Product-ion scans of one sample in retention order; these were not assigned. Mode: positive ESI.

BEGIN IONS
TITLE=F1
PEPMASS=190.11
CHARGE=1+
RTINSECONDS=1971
133.0046 20
148.0340 26
149.0522 49
149.9657 55
160.9406 27
162.0410 100
163.0839 68
172.1963 29
173.1923 41
175.1724 27
END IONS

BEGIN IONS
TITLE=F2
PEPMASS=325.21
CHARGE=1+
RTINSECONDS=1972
268.1687 25
269.1047 100
END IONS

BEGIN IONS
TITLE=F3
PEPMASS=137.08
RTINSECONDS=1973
80.9073 16
94.9245 100
95.9318 11
108.9853 29
110.0228 30
120.0800 27
END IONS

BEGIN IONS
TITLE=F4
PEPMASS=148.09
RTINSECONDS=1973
93.9733 1
106.0651 2
107.0279 7
107.9988 5
119.0058 1
120.0509 18
121.0224 21
129.9527 5
131.0348 3
148.0880 100
END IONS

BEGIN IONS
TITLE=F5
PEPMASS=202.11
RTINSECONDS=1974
132.9240 5
145.9121 12
159.8723 15
160.9194 23
162.1303 5
174.0722 34
174.9587 23
184.1322 9
187.0484 12
202.1125 100
END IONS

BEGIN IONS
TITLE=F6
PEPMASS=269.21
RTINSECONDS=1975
111.1188 21
205.1283 21
212.8368 100
223.1241 52
226.0794 40
227.1768 41
228.1691 22
241.0856 27
251.0524 68
253.0562 51
END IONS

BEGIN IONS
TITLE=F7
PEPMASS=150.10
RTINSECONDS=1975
80.0701 6
107.0919 46
108.0275 22
108.9354 34
109.9972 25
122.0398 100
122.9396 46
132.0979 28
133.1428 41
135.0576 11
END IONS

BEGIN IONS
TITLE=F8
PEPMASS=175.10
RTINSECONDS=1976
106.9356 15
118.9569 35
131.0649 26
133.0329 100
134.0408 74
146.9044 100
148.1392 56
157.0611 27
158.1156 44
160.0552 24
END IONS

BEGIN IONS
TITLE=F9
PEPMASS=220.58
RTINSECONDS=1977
162.0789 33
175.1449 36
177.1558 41
178.1401 41
179.1505 64
192.0615 100
192.9889 58
202.1621 30
203.0652 71
204.0696 64
END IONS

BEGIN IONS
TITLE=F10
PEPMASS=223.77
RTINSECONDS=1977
164.1672 26
168.1099 21
177.1920 66
178.0312 34
194.9916 55
196.0143 100
197.1629 37
205.0270 64
206.1293 68
206.8808 26
END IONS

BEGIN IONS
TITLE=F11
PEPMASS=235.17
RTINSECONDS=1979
152.1270 4
177.0740 6
179.0685 100
191.0954 8
193.1650 5
206.9965 10
216.9928 26
218.1848 19
220.1619 6
END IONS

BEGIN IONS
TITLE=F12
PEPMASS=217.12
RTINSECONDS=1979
133.0021 20
142.9965 12
156.9861 30
171.0832 38
175.1029 100
176.9970 14
187.2046 13
189.1893 75
199.1101 75
200.1403 18
END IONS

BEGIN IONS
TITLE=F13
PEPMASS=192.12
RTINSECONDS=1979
98.0004 16
109.9910 100
112.0535 15
133.1666 18
147.0293 20
150.1248 50
151.0677 80
164.1242 46
164.9399 52
175.1127 30
END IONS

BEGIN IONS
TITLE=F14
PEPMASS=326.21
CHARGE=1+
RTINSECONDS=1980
217.1985 18
243.2924 7
269.1523 17
270.1064 100
282.2683 7
284.8310 11
298.1132 10
308.1707 18
309.2032 12
311.3664 7
END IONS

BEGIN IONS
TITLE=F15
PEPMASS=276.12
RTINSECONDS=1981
109.0986 19
121.0302 17
163.1403 18
212.0494 27
231.2368 38
232.1509 24
233.0792 62
248.0625 30
248.9672 55
258.2323 100
END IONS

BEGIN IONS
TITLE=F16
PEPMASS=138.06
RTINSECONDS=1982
81.9499 6
83.0234 13
94.0849 6
96.0633 100
97.9129 5
110.1129 87
110.9621 11
119.9937 21
120.9001 29
122.9856 8
END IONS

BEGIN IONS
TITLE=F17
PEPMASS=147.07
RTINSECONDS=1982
91.0063 18
104.9734 46
106.0580 43
117.0032 6
118.9737 100
120.0039 100
129.0166 17
130.1748 13
END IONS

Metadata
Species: Spheciospongia vesparium
Instrument: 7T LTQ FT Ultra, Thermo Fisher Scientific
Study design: Dissolved organic matter in reef seawater was profiled to test how sponge metabolism changes its composition. Seawater entering (inhalant) and exiting (exhalent) two Caribbean sponge species was compared with off reef seawater.
Run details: treatment: exhalent seawater; setting: near-shore hard bottom reef; method: reverse phase LC, positive ESI, FT-ICR; material: seawater dissolved organic matter extract
Project: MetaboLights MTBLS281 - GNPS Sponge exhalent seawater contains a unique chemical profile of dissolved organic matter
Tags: Coral reef sea water
